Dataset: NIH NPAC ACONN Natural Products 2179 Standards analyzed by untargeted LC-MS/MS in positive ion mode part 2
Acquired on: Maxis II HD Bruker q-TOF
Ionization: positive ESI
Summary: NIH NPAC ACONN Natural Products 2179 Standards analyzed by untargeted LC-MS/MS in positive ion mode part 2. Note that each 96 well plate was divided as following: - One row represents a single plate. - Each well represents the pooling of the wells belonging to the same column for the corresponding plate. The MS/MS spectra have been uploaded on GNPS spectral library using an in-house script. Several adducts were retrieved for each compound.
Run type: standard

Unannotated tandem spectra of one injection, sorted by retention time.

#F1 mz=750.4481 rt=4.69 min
strong (>30%): 234.0759 280.0823
medium (5-30%): 235.0794 262.0725 281.0833 308.0770 326.0876 530.2779
weak (<5%): 196.0598 327.0926

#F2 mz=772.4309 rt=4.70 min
strong (>30%): 347.0608 348.0677 552.2596 772.4423
medium (5-30%): 216.0284 244.0580 329.0513 553.2639 567.2543 568.2482

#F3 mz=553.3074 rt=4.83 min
strong (>30%): 251.0465 307.1093 363.1749 419.2364 475.3033
medium (5-30%): 252.0478 308.1101 364.1755 420.2393 476.3041

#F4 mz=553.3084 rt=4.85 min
strong (>30%): 251.0458 307.1098 363.1737 419.2366 475.3024
medium (5-30%): 147.1199 252.0514 308.1150 364.1748 420.2326

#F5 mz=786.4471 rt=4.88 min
strong (>30%): 361.0771 362.0831 566.2742 786.4565
medium (5-30%): 244.0585 343.0633 567.2751 581.2602 582.2654 583.2696

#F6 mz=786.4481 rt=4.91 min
strong (>30%): 361.0780 362.0837 786.4594
medium (5-30%): 343.0645 347.0603 552.2634 566.2729 567.2796 581.2620 582.2692

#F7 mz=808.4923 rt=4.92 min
strong (>30%): 234.0759 280.0805 326.0883
medium (5-30%): 235.0824 281.0856 308.0776 530.2722
weak (<5%): 196.0623 309.0756 327.0894

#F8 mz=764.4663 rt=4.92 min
strong (>30%): 234.0756 294.0959 340.1013
medium (5-30%): 235.0779 262.0695 280.0822 544.2943
weak (<5%): 281.0911 308.0746 322.0905

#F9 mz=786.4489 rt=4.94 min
strong (>30%): 361.0766 362.0843 566.2773 582.2664 786.4575
medium (5-30%): 343.0659 347.0638 567.2848 581.2588 583.2719

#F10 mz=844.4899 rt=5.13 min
strong (>30%): 361.0757 362.0849 566.2727 844.4949
medium (5-30%): 244.0515 343.0653 567.2728 639.2964 640.3099
weak (<5%): 363.0866

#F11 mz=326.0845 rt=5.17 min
strong (>30%): 234.0737 280.0807
medium (5-30%): 151.0130 151.0387 179.0325 191.0593 194.0443 196.0594 206.0759 219.0485

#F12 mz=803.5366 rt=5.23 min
strong (>30%): 301.1395 413.2681
medium (5-30%): 193.0531 213.0428 343.0664 361.0752 362.0813 414.2735 532.4355 770.4624

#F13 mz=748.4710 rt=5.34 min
strong (>30%): 234.0759 294.0979 340.1040
medium (5-30%): 235.0791 262.0718 280.0818 322.0933
weak (<5%): 295.1010 308.0771 341.1059

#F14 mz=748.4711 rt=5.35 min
strong (>30%): 234.0762 294.0977 340.1035
medium (5-30%): 235.0791 262.0714 280.0819 308.0771 341.1079
weak (<5%): 295.1010 322.0929

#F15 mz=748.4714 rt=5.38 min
strong (>30%): 234.0759 294.0972 340.1035
medium (5-30%): 235.0784 262.0713 280.0819 308.0762
weak (<5%): 295.1003 341.1055 544.2925

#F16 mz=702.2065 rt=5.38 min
strong (>30%): 167.0550 223.0628 225.0428 285.0082 299.0617 355.0699 359.0301 371.0983 429.0877
medium (5-30%): 91.0564

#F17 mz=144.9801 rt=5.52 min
strong (>30%): 121.9661
medium (5-30%): 80.9392 131.9610 144.9805
weak (<5%): 103.9568

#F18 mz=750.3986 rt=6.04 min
strong (>30%): 709.3850 710.3866 711.3846
medium (5-30%): 693.3558 694.3540 695.3497
weak (<5%): 387.2120

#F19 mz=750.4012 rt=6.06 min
strong (>30%): 709.3840 710.3874 711.3834
medium (5-30%): 693.3496 694.3557 695.3508
weak (<5%): 712.3788

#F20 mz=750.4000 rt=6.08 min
strong (>30%): 709.3834 710.3881 711.3802
medium (5-30%): 693.3470 694.3573
weak (<5%): 331.1495 653.3171 695.3551 709.2897 712.3931

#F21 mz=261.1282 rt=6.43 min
strong (>30%): 261.1319
medium (5-30%): 79.0153 92.9474 116.9712 133.0716 154.9479 156.9611 170.9950 172.9564 194.0126

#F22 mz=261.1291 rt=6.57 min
strong (>30%): 261.1313
medium (5-30%): 154.9476 156.9650 162.9442 170.9960 172.9545 175.9984 180.9917 189.0042 238.0033

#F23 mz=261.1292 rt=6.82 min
strong (>30%): 261.1318
medium (5-30%): 92.9471 132.0542 156.9613 170.9954 194.0132 200.9608 210.8833 233.9216
weak (<5%): 142.9464

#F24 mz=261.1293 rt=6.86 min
strong (>30%): 261.1328
medium (5-30%): 92.9501 102.9458 107.0523 132.0587 161.0976 170.9957 192.8805 194.0075 219.1221

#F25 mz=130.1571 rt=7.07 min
strong (>30%): 130.1575
medium (5-30%): 74.0944 118.9667

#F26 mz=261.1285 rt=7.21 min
strong (>30%): 261.1297
medium (5-30%): 79.0228 123.0282 128.0591 152.9851 156.9613 170.9923 194.0089 206.1155
weak (<5%): 136.0576

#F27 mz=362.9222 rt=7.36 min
strong (>30%): 90.9757 158.9606 226.9485
medium (5-30%): 153.9493 166.9493 226.9270 256.8807 275.8836 295.0929 324.9981

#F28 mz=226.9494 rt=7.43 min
strong (>30%): 90.9767 158.9621
medium (5-30%): 118.9688 119.9773 143.0851 177.0044
weak (<5%): 116.9734 142.0198

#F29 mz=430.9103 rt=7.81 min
strong (>30%): 90.9766 158.9630 226.9508
medium (5-30%): 161.9420 223.9416 268.0659 311.2907 367.7196 370.8958 391.1423

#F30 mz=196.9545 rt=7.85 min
strong (>30%): 79.0202 134.9559 150.9500
medium (5-30%): 139.9211 143.9568 152.9704 154.9482 155.9485 168.9635 173.9589

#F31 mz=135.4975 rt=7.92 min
strong (>30%): 77.9872 86.9931 95.0078 95.9977 104.0142 108.9576
medium (5-30%): 74.0128 76.9993 90.9458 100.9441

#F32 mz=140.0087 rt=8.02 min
strong (>30%): 97.0070 99.0025 124.9639
medium (5-30%): 78.9953 80.9909 88.9914 106.9528 117.0133 119.0161 125.9733

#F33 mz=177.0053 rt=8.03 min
strong (>30%): 86.0030 95.0085 96.0050 104.0136
medium (5-30%): 86.9946 116.0058 117.0020 117.9986 125.0106 147.0045

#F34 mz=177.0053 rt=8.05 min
strong (>30%): 95.0085 96.0054 104.0140 116.0057
medium (5-30%): 86.0030 86.9929 105.0125 117.0030 125.0099 147.0051

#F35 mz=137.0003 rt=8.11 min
strong (>30%): 77.9868 86.9926 95.0088 95.9979 104.0133 116.0054
medium (5-30%): 86.0037 90.9468 94.9831 97.0035

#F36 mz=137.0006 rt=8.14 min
strong (>30%): 86.9924 95.0080 95.9981 104.0137
medium (5-30%): 76.9971 77.9864 86.0028 97.0053 102.9512 106.9962

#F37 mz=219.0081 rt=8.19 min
strong (>30%): 143.9840 159.0061
medium (5-30%): 99.0059 110.9816 125.9716 140.9958 141.9829 143.9295 158.9515 219.0097

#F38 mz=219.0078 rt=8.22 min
strong (>30%): 159.0062
medium (5-30%): 122.9832 140.9979 143.9290 143.9822 158.9519
weak (<5%): 80.9969 99.0015 111.0019 138.9531

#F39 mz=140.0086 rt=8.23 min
strong (>30%): 78.9960 97.0069 99.0053
medium (5-30%): 80.9921 90.9648 108.9946 118.0152 119.0188 124.9668 124.9984

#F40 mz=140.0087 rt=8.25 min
strong (>30%): 97.0073 99.0031
medium (5-30%): 78.9955 98.9806 104.9588 110.0069 124.9633 124.9836 125.9541 125.9722

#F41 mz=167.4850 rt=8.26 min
strong (>30%): 100.0008 101.9986 108.0155 111.0017 134.9556 152.9678
medium (5-30%): 90.9474 109.0068 134.9197 152.9314

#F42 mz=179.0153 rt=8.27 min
strong (>30%): 101.0043 140.0106 142.9742 159.0053
medium (5-30%): 97.0046 99.0027 110.0080 119.0115 134.9561 143.9830

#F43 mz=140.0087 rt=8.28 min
strong (>30%): 78.9941 80.9920 88.9913 97.0070 99.0020 124.9638
medium (5-30%): 110.0083 117.0126 124.9982 127.9535

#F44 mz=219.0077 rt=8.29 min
strong (>30%): 143.9834 159.0054
medium (5-30%): 97.0068 99.0071 125.9732 134.9528 140.9966 143.9330 158.9534 219.0107

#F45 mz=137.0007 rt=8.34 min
strong (>30%): 86.9918 95.0093 95.9982
medium (5-30%): 77.9867 78.9921 87.9964 97.0076 104.0154 117.9698 125.0082

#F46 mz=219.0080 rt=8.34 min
strong (>30%): 143.9828 159.0074
medium (5-30%): 91.0574 97.0045 99.0077 140.9943 143.9314 152.9652 158.9544 219.0080

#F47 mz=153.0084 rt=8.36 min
strong (>30%): 97.0070
medium (5-30%): 78.9962 90.9465 101.0131 109.0108 110.0185 123.0086 140.9765 141.0155 141.9862

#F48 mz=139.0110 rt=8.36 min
strong (>30%): 78.9956 97.0071
medium (5-30%): 79.0210 88.9924 96.0042 104.9588 108.9876 109.0115 120.9873 123.9787

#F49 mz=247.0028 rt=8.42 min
strong (>30%): 143.0114 143.9832 159.0068 168.9169 186.9275 187.0020
medium (5-30%): 125.0013 140.9969 168.9904 171.9025

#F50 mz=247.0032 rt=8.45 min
strong (>30%): 124.9993 143.0116 143.9824 159.0068 168.9919 186.9269 187.0014
medium (5-30%): 90.9028 153.8912 171.9052

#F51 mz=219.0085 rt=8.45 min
strong (>30%): 143.9812 159.0054
medium (5-30%): 79.0000 98.9990 107.0063 125.9723 134.9541 140.9966 158.9522 219.0118

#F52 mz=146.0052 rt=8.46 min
strong (>30%): 70.9563 72.9324 90.9479 95.9990 104.0111 108.9970 115.9774 116.0068 134.9203 135.9215

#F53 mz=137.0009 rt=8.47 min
strong (>30%): 86.9925 95.0082 95.9989 104.0137 116.0034
medium (5-30%): 77.9853 86.0047 87.9980 116.9940 125.0083

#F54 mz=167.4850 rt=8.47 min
strong (>30%): 97.0074 100.0003 101.9980 108.0163 109.0064 134.9526
medium (5-30%): 102.9687 134.9177 138.9879 152.9673
